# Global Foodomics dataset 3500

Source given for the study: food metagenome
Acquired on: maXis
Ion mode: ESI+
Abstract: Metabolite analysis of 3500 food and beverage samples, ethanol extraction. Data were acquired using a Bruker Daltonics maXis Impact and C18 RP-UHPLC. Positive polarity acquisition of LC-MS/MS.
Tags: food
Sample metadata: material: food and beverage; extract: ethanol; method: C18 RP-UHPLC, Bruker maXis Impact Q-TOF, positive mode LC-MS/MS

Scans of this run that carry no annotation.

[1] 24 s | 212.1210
70.0656 ... 15;
86.0967 ... 4;
93.0447 ... 5;
95.0612 ... 5;
110.0709 ... 100;
111.0729 ... 5;
156.0764 ... 60;
157.0785 ... 4

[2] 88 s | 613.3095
70.0675 ... 3;
166.1229 ... 31;
167.1232 ... 3;
194.1183 ... 4;
213.1172 ... 3;
239.1026 ... 6;
240.1122 ... 2;
305.1340 ... 5;
309.1766 ... 3;
613.3080 ... 100

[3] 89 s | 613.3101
70.0647 ... 5;
166.1221 ... 22;
167.1278 ... 3;
194.1174 ... 8;
213.1187 ... 2;
239.1017 ... 5;
317.1140 ... 7;
613.3084 ... 100

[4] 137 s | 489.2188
164.1093 ... 9;
203.1024 ... 100;
204.1052 ... 13;
212.1300 ... 26;
213.1236 ... 40;
230.1368 ... 44;
248.1485 ... 12;
309.1825 ... 25;
404.2190 ... 13;
452.2415 ... 20

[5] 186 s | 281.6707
70.0666 ... 16;
86.0971 ... 12;
110.0707 ... 53;
111.0726 ... 5;
156.0759 ... 100;
157.0800 ... 8;
169.1338 ... 8;
207.1238 ... 5;
235.1186 ... 22;
253.1295 ... 23

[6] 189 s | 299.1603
104.0525 ... 6;
110.0718 ... 7;
112.0875 ... 10;
120.0799 ... 100;
121.0840 ... 11;
125.0692 ... 4;
129.1001 ... 6;
157.1046 ... 5;
166.0865 ... 5;
287.1475 ... 9

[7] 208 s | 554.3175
169.1328 ... 14;
197.1298 ... 11;
209.0910 ... 6;
211.1444 ... 7;
213.1228 ... 100;
214.1258 ... 17;
229.1537 ... 12;
245.1114 ... 16;
326.1674 ... 13;
554.3198 ... 6

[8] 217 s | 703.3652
197.1260 ... 17;
215.1386 ... 58;
233.1270 ... 22;
261.1214 ... 47;
326.1700 ... 58;
360.1914 ... 28;
461.2390 ... 18;
489.2354 ... 100;
490.2361 ... 23;
703.3646 ... 92

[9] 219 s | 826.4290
183.1499 ... 8;
212.1026 ... 18;
325.1886 ... 14;
422.2392 ... 14;
502.2486 ... 33;
535.3237 ... 9;
556.2696 ... 8;
590.7444 ... 10;
713.3435 ... 9;
826.4296 ... 100

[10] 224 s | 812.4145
183.1481 ... 11;
211.1443 ... 22;
212.1021 ... 45;
213.1226 ... 23;
373.2091 ... 100;
374.2138 ... 21;
422.2374 ... 28;
584.3039 ... 86;
585.3074 ... 35;
812.4202 ... 24

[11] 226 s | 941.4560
212.1021 ... 31;
309.1548 ... 11;
394.2472 ... 11;
422.2390 ... 31;
502.2504 ... 84;
503.2513 ... 22;
650.3448 ... 10;
713.3448 ... 100;
714.3489 ... 39;
941.4557 ... 68

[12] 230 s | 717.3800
169.1335 ... 20;
197.1277 ... 24;
229.1537 ... 61;
233.1273 ... 26;
261.1223 ... 46;
326.1702 ... 45;
360.1905 ... 27;
489.2334 ... 95;
490.2363 ... 32;
717.3806 ... 100

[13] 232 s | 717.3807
169.1338 ... 14;
229.1531 ... 62;
233.1293 ... 27;
261.1220 ... 44;
326.1711 ... 49;
360.1915 ... 37;
461.2346 ... 16;
489.2343 ... 94;
490.2345 ... 26;
717.3815 ... 100

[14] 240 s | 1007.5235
186.0744 ... 4;
204.0871 ... 11;
213.1238 ... 100;
214.1268 ... 13;
274.0926 ... 17;
292.1048 ... 6;
312.1941 ... 4;
366.1418 ... 5;
657.2383 ... 3;
751.4370 ... 3

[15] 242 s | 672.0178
126.0545 ... 14;
167.0330 ... 12;
186.0756 ... 10;
197.0441 ... 8;
197.1293 ... 6;
204.0879 ... 17;
213.1233 ... 100;
214.1270 ... 16;
274.0908 ... 30;
292.1035 ... 12

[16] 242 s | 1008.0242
186.0754 ... 4;
204.0868 ... 8;
213.1232 ... 100;
214.1263 ... 12;
274.0927 ... 16;
292.1034 ... 6;
312.1899 ... 3;
495.1845 ... 4

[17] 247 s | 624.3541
477.9878 ... 4;
540.0045 ... 10;
558.0165 ... 3;
622.0277 ... 100

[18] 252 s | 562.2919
120.0800 ... 35;
129.1013 ... 18;
136.0760 ... 14;
217.1319 ... 14;
226.1542 ... 29;
263.1382 ... 100;
264.1403 ... 17;
326.1678 ... 17;
373.2253 ... 16;
536.2855 ... 25

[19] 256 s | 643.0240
129.1013 ... 26;
136.0746 ... 100;
155.0800 ... 24;
181.0981 ... 19;
183.1480 ... 25;
249.1589 ... 64;
268.1631 ... 16;
351.2020 ... 28;
379.1988 ... 15;
464.7470 ... 22

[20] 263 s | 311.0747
92.0476 ... 19;
108.0422 ... 36;
154.0582 ... 13;
155.0655 ... 8;
156.0081 ... 39;
156.0733 ... 100;
173.0544 ... 8;
218.0179 ... 8;
245.0980 ... 13;
311.0744 ... 19

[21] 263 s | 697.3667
120.0784 ... 30;
129.0990 ... 16;
136.0722 ... 100;
155.0797 ... 14;
181.0942 ... 17;
183.1454 ... 14;
249.1546 ... 59;
277.1479 ... 32;
292.1229 ... 15;
351.1954 ... 17

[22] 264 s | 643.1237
120.0785 ... 13;
129.0993 ... 12;
136.0729 ... 9;
219.1091 ... 3;
226.1159 ... 5;
239.1461 ... 3;
264.1322 ... 4;
333.0558 ... 100;
334.0596 ... 15;
335.0541 ... 5

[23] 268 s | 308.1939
93.0446 ... 4;
95.0589 ... 6;
110.0699 ... 100;
111.0737 ... 8;
120.0466 ... 4;
120.0789 ... 78;
121.0813 ... 9;
156.0745 ... 52;
157.0780 ... 6;
162.0892 ... 11

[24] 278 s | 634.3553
86.0955 ... 10;
136.0750 ... 100;
137.0775 ... 12;
175.1191 ... 7;
193.0950 ... 7;
249.1587 ... 47;
250.1630 ... 8;
277.1539 ... 16;
334.1754 ... 20;
529.3535 ... 7

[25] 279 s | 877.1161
126.0546 ... 14;
186.0755 ... 16;
204.0856 ... 24;
245.1124 ... 100;
274.0904 ... 55;
292.1025 ... 14;
455.2650 ... 17;
583.3218 ... 51;
584.3269 ... 15;
827.4260 ... 26

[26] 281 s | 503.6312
86.0960 ... 8;
119.0481 ... 5;
136.0744 ... 100;
137.0787 ... 10;
193.0958 ... 22;
221.0917 ... 7;
249.1596 ... 17;
253.1640 ... 5;
277.1519 ... 5;
334.1747 ... 8

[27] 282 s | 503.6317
86.0961 ... 9;
91.0537 ... 5;
119.0483 ... 5;
136.0746 ... 100;
137.0770 ... 9;
193.0967 ... 15;
221.0933 ... 6;
249.1594 ... 16;
334.1740 ... 5;
416.2983 ... 5

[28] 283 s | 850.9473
136.0752 ... 100;
181.0964 ... 20;
183.1473 ... 15;
226.1182 ... 15;
292.1289 ... 39;
567.2889 ... 17;
598.8071 ... 18;
789.9373 ... 17;
818.4447 ... 28;
818.9486 ... 27

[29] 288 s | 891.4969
120.0801 ... 25;
129.1021 ... 27;
136.0746 ... 100;
181.0957 ... 27;
183.1483 ... 23;
233.1295 ... 18;
292.1287 ... 56;
342.2354 ... 28;
421.1722 ... 31;
891.4962 ... 25

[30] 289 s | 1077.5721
136.0749 ... 100;
181.0966 ... 46;
292.1288 ... 72;
444.2441 ... 91;
567.2940 ... 52;
598.8085 ... 44;
680.3350 ... 48;
737.3818 ... 33;
755.4257 ... 64;
1077.5756 ... 46

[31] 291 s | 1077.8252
136.0749 ... 100;
246.1419 ... 27;
292.1260 ... 68;
405.2104 ... 26;
444.2444 ... 74;
545.2912 ... 26;
598.8091 ... 33;
680.3347 ... 33;
680.8457 ... 27;
755.4293 ... 36

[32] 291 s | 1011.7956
86.0967 ... 25;
120.0803 ... 23;
136.0740 ... 100;
183.1493 ... 45;
292.1288 ... 30;
911.5269 ... 40;
992.5115 ... 25;
1009.8503 ... 25;
1010.1948 ... 31;
1011.7922 ... 40

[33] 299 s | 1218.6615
226.1195 ... 21;
227.1031 ... 23;
342.1826 ... 24;
455.2664 ... 39;
583.3256 ... 100;
584.3302 ... 30;
638.3533 ... 24;
698.3895 ... 64;
699.3939 ... 27;
1032.6108 ... 21

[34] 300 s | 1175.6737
231.1710 ... 72;
441.3113 ... 85;
730.9600 ... 100;
731.4612 ... 84;
902.5121 ... 65;
902.8442 ... 64;
1080.2627 ... 78;
1080.5958 ... 87;
1080.9299 ... 66;
1151.6992 ... 97

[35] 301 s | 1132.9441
136.0763 ... 100;
292.1310 ... 57;
568.3353 ... 44;
568.8390 ... 41;
613.8173 ... 39;
769.4407 ... 44;
826.4587 ... 82;
827.4604 ... 40;
864.9540 ... 44;
939.5474 ... 38

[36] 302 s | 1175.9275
231.1726 ... 77;
428.2914 ... 68;
441.3104 ... 95;
730.9568 ... 100;
731.4622 ... 97;
902.5135 ... 71;
1080.2622 ... 100;
1080.5980 ... 90;
1151.7053 ... 94;
1152.7114 ... 75

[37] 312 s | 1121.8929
120.0809 ... 81;
169.1342 ... 91;
197.1294 ... 91;
231.1713 ... 79;
310.2144 ... 100;
421.1738 ... 70;
441.3099 ... 86;
730.9565 ... 97;
731.4595 ... 76;
1094.6809 ... 69

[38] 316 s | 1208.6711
342.2425 ... 86;
649.3253 ... 64;
681.4240 ... 80;
734.3799 ... 62;
864.4602 ... 79;
921.0009 ... 68;
921.5015 ... 66;
1052.6339 ... 100;
1131.0847 ... 62;
1131.5861 ... 86

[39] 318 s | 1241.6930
441.3108 ... 81;
649.3268 ... 81;
730.9572 ... 73;
734.3796 ... 80;
864.4558 ... 83;
864.9583 ... 73;
1131.0808 ... 82;
1131.5851 ... 88;
1151.7035 ... 87;
1241.6936 ... 100

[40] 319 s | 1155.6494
226.1191 ... 29;
340.1641 ... 30;
455.2679 ... 40;
583.3290 ... 97;
584.3308 ... 33;
638.3558 ... 28;
698.3934 ... 100;
699.3929 ... 39;
1032.6183 ... 49;
1033.6221 ... 29

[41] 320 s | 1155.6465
226.1206 ... 30;
227.1053 ... 30;
455.2688 ... 36;
583.3267 ... 100;
584.3304 ... 31;
638.3566 ... 37;
698.3928 ... 96;
699.3936 ... 43;
1032.6213 ... 51;
1033.6151 ... 31

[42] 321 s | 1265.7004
245.1138 ... 100;
246.1170 ... 11;
455.2683 ... 13;
583.3273 ... 51;
584.3316 ... 19;
638.3561 ... 14;
827.4359 ... 36;
828.4413 ... 16;
1032.6149 ... 17;
1033.6156 ... 11

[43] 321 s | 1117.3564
120.0803 ... 26;
169.1352 ... 28;
323.1743 ... 37;
326.1734 ... 44;
392.1946 ... 58;
410.2061 ... 31;
475.2261 ... 29;
491.2634 ... 35;
640.3703 ... 100;
641.3689 ... 27

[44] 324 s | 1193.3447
226.1206 ... 24;
340.1643 ... 26;
455.2662 ... 34;
583.3285 ... 77;
584.3325 ... 24;
638.3529 ... 31;
698.3931 ... 100;
699.3958 ... 35;
1032.6172 ... 41;
1033.6221 ... 23

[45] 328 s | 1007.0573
201.1241 ... 36;
227.1050 ... 73;
249.1276 ... 35;
300.1920 ... 62;
326.1727 ... 56;
340.1655 ... 54;
453.2501 ... 39;
455.2671 ... 39;
475.2256 ... 92;
583.3284 ... 100

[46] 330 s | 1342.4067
227.1034 ... 23;
326.1713 ... 25;
475.2250 ... 100;
476.2298 ... 21;
583.3263 ... 65;
584.3304 ... 17;
638.3568 ... 21;
1032.6136 ... 21;
1057.5486 ... 38;
1058.5540 ... 22

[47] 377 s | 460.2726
107.0869 ... 11;
119.0860 ... 100;
120.0895 ... 9;
129.0539 ... 5;
135.0804 ... 57;
136.0852 ... 8;
147.0659 ... 6;
281.1368 ... 5;
298.2740 ... 4;
415.2123 ... 6

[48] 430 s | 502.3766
85.1012 ... 25;
89.0595 ... 84;
133.0847 ... 71;
209.1175 ... 100;
210.1226 ... 44;
333.1686 ... 30

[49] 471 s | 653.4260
653.4272 ... 100

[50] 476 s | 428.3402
121.0667 ... 100;
133.0855 ... 14;
149.0988 ... 12;
165.0892 ... 30;
261.2248 ... 23;
271.1580 ... 27;
293.1411 ... 16;
355.2177 ... 19

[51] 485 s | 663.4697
622.0321 ... 11;
663.4705 ... 100

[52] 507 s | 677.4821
184.0746 ... 5;
677.4863 ... 100

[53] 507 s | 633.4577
633.3491 ... 3;
633.4592 ... 100

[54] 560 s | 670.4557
389.2549 ... 5;
667.4130 ... 6;
670.4569 ... 100

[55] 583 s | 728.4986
728.4987 ... 100;
728.9169 ... 5

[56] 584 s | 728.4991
284.8167 ... 4;
447.2939 ... 4;
728.5009 ... 100

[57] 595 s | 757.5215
117.0915 ... 3;
184.0727 ... 6;
447.2920 ... 4;
755.4605 ... 5;
757.5217 ... 100

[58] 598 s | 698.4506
675.9429 ... 4;
698.4527 ... 100

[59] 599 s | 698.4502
87.0448 ... 5;
417.2501 ... 4;
675.4621 ... 13;
675.9589 ... 8;
698.4515 ... 100

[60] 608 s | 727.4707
359.2042 ... 4;
704.4709 ... 6;
704.9754 ... 6;
705.4727 ... 3;
727.4708 ... 100

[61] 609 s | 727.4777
200.1233 ... 5;
475.2810 ... 5;
591.3778 ... 7;
704.4734 ... 6;
704.9729 ... 6;
727.4745 ... 100

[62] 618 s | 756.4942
184.0742 ... 3;
200.1198 ... 3;
284.8168 ... 3;
417.2466 ... 6;
591.3781 ... 6;
707.4612 ... 4;
733.4905 ... 4;
756.4937 ... 100

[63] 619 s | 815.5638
117.0906 ... 5;
233.1733 ... 3;
337.1090 ... 3;
389.2495 ... 3;
447.2983 ... 4;
505.3299 ... 5;
621.4378 ... 2;
622.4168 ... 2;
815.5614 ... 100

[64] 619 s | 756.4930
184.0726 ... 5;
417.2499 ... 3;
733.4951 ... 4;
756.4922 ... 100

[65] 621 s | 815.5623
186.1242 ... 4;
233.1714 ... 2;
389.2476 ... 3;
447.2926 ... 3;
505.3345 ... 3;
563.3794 ... 3;
621.4206 ... 3;
737.5049 ... 4;
795.5561 ... 2;
815.5627 ... 100

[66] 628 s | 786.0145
87.0446 ... 5;
190.9043 ... 3;
475.2916 ... 3;
533.3218 ... 3;
762.5102 ... 4;
764.0233 ... 3;
786.0161 ... 100

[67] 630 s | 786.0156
190.9062 ... 9;
261.1674 ... 6;
533.3185 ... 6;
649.4119 ... 7;
762.5137 ... 5;
786.0214 ... 100

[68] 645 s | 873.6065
175.1360 ... 4;
389.2473 ... 4;
447.2969 ... 4;
505.3374 ... 4;
621.4167 ... 5;
679.4667 ... 4;
680.4772 ... 3;
737.5040 ... 5;
795.5452 ... 3;
873.6019 ... 100

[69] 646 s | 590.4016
327.3339 ... 7;
331.2076 ... 7;
587.5137 ... 7;
587.5634 ... 14;
590.4007 ... 100

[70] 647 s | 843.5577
417.2499 ... 2;
475.2856 ... 4;
533.3266 ... 4;
591.3721 ... 5;
592.3772 ... 2;
649.4107 ... 3;
707.4601 ... 3;
765.5060 ... 2;
823.5291 ... 2;
843.5569 ... 100

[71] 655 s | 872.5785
417.2454 ... 5;
475.2888 ... 4;
533.3315 ... 5;
591.3720 ... 3;
649.4144 ... 4;
707.4616 ... 4;
765.4886 ... 3;
823.5459 ... 3;
870.0895 ... 4;
872.5779 ... 100

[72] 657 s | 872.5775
87.0447 ... 5;
200.1175 ... 3;
417.2395 ... 3;
475.2894 ... 4;
533.3344 ... 4;
591.3735 ... 2;
649.4100 ... 2;
650.4158 ... 2;
707.4577 ... 3;
872.5766 ... 100

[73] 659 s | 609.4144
293.7411 ... 3;
389.2558 ... 3;
505.3304 ... 3;
609.4124 ... 100

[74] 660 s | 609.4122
438.2843 ... 4;
467.3058 ... 4;
467.8071 ... 4;
563.3852 ... 5;
609.4117 ... 100

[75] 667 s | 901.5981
200.1206 ... 3;
417.2516 ... 3;
533.3277 ... 3;
591.3713 ... 6;
649.4120 ... 4;
650.4233 ... 3;
707.4618 ... 4;
823.5416 ... 4;
899.1245 ... 4;
901.5995 ... 100

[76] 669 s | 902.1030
417.2468 ... 5;
533.3286 ... 4;
591.3738 ... 4;
592.3746 ... 3;
649.4152 ... 4;
707.4587 ... 4;
765.4943 ... 3;
899.1231 ... 3;
899.6114 ... 3;
902.1013 ... 100

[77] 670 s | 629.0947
313.1967 ... 4;
351.2248 ... 3;
409.2658 ... 4;
496.3283 ... 3;
525.3394 ... 3;
621.4202 ... 3;
629.0931 ... 100

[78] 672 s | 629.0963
233.1751 ... 3;
380.2456 ... 3;
389.2514 ... 4;
409.2686 ... 3;
438.2915 ... 5;
467.3105 ... 4;
563.3766 ... 4;
621.4121 ... 2;
626.3113 ... 3;
629.0965 ... 100

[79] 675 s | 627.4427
409.2675 ... 19;
447.2921 ... 31;
467.3074 ... 23;
505.3355 ... 36;
563.3818 ... 21;
621.4201 ... 27;
624.0332 ... 100;
624.3801 ... 36;
625.0383 ... 32;
625.3856 ... 22

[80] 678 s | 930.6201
87.0442 ... 3;
475.2885 ... 4;
533.3321 ... 3;
591.3735 ... 5;
592.3713 ... 3;
649.3995 ... 3;
707.4544 ... 3;
824.5379 ... 2;
928.1417 ... 4;
930.6196 ... 100

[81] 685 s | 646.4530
389.2516 ... 82;
409.2746 ... 47;
438.2865 ... 100;
448.2973 ... 48;
467.3139 ... 81;
505.3493 ... 43;
506.3465 ... 49;
563.3790 ... 44;
621.4192 ... 45

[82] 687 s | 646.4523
175.1326 ... 66;
380.2468 ... 54;
389.2563 ... 55;
439.2896 ... 54;
447.2852 ... 95;
506.3390 ... 64;
563.3772 ... 100;
621.4184 ... 99;
632.0901 ... 56;
632.4186 ... 57

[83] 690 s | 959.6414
87.0439 ... 5;
200.1208 ... 5;
475.2935 ... 6;
707.4622 ... 6;
765.4829 ... 4;
823.5347 ... 7;
881.5823 ... 4;
957.1549 ... 5;
957.6654 ... 4;
959.6399 ... 100

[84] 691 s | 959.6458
157.1256 ... 4;
206.1416 ... 3;
417.2473 ... 4;
475.2878 ... 4;
591.3718 ... 4;
707.4573 ... 4;
765.4984 ... 4;
957.1563 ... 5;
957.6614 ... 4;
959.6413 ... 100

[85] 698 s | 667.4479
117.0903 ... 4;
135.0028 ... 6;
176.0680 ... 5;
621.4231 ... 4;
651.4207 ... 4;
651.7657 ... 8;
667.4509 ... 100

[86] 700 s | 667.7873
117.0900 ... 3;
135.0056 ... 3;
162.0502 ... 3;
563.3765 ... 3;
651.4455 ... 3;
651.7676 ... 5;
667.7875 ... 100

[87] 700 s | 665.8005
409.2743 ... 66;
409.7688 ... 60;
447.2891 ... 87;
467.3064 ... 70;
525.3547 ... 64;
591.3705 ... 62;
649.4157 ... 66;
651.4362 ... 88;
651.7706 ... 100;
652.1039 ... 71

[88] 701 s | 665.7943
135.0025 ... 66;
389.2487 ... 94;
394.2383 ... 89;
417.2469 ... 74;
438.2879 ... 84;
447.2988 ... 79;
496.3347 ... 66;
621.4258 ... 80;
651.4266 ... 85;
651.7702 ... 100

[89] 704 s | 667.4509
117.0907 ... 2;
409.7705 ... 2;
438.2898 ... 2;
447.2945 ... 2;
496.3293 ... 2;
505.3299 ... 2;
621.4069 ... 2;
651.4334 ... 2;
651.7680 ... 3;
667.4544 ... 100

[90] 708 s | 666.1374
135.0027 ... 28;
215.1446 ... 28;
351.2203 ... 26;
380.7459 ... 29;
447.2926 ... 53;
495.2679 ... 100;
496.2708 ... 28;
496.3261 ... 41;
551.3271 ... 86;
607.4046 ... 56

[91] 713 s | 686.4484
135.0033 ... 5;
176.0687 ... 6;
184.8879 ... 3;
394.2445 ... 5;
452.2882 ... 5;
481.3075 ... 4;
670.7774 ... 5;
671.1207 ... 8;
683.4360 ... 8;
686.4533 ... 100

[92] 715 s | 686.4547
135.0039 ... 3;
176.0684 ... 5;
417.2477 ... 5;
481.3036 ... 3;
568.3719 ... 3;
649.4147 ... 4;
670.7811 ... 6;
671.1263 ... 7;
671.4572 ... 5;
686.4525 ... 100

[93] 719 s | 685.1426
135.0017 ... 58;
162.0501 ... 46;
423.2590 ... 73;
438.2922 ... 54;
475.2804 ... 48;
559.5160 ... 95;
621.4037 ... 48;
670.7844 ... 67;
671.1368 ... 47;
683.4376 ... 100

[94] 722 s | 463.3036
132.9815 ... 5;
135.0010 ... 6;
158.9617 ... 10;
160.0344 ... 6;
162.0511 ... 7;
226.9523 ... 7;
463.3033 ... 100

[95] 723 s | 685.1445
135.0006 ... 75;
176.0728 ... 59;
313.2004 ... 69;
389.2446 ... 59;
409.2686 ... 60;
438.2799 ... 67;
438.7891 ... 66;
496.3271 ... 64;
679.4584 ... 73;
683.4334 ... 100

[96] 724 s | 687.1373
90.9781 ... 2;
176.0660 ... 3;
389.2490 ... 2;
409.2636 ... 4;
438.2915 ... 2;
496.3264 ... 3;
683.4391 ... 2;
684.4523 ... 2;
685.4369 ... 7;
687.1368 ... 100

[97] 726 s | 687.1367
135.0038 ... 5;
175.1317 ... 3;
176.0665 ... 3;
389.2464 ... 3;
409.2637 ... 3;
447.2966 ... 3;
679.4534 ... 3;
684.4384 ... 4;
685.4402 ... 13;
687.1367 ... 100

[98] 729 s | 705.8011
158.9651 ... 4;
176.0678 ... 6;
394.2456 ... 5;
452.7921 ... 5;
591.3812 ... 4;
686.7997 ... 6;
690.1328 ... 5;
690.8107 ... 4;
691.1346 ... 4;
705.8005 ... 100

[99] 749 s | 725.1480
135.0012 ... 4;
200.1225 ... 5;
533.3262 ... 5;
685.4399 ... 7;
706.4841 ... 7;
706.8255 ... 11;
709.4764 ... 4;
709.8125 ... 5;
710.1436 ... 7;
725.1498 ... 100

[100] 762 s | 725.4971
135.0029 ... 10;
162.0514 ... 6;
438.2880 ... 6;
685.4374 ... 12;
686.4352 ... 5;
725.4935 ... 100

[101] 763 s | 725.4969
135.0006 ... 11;
176.0690 ... 5;
438.2877 ... 6;
685.4369 ... 6;
725.4951 ... 100
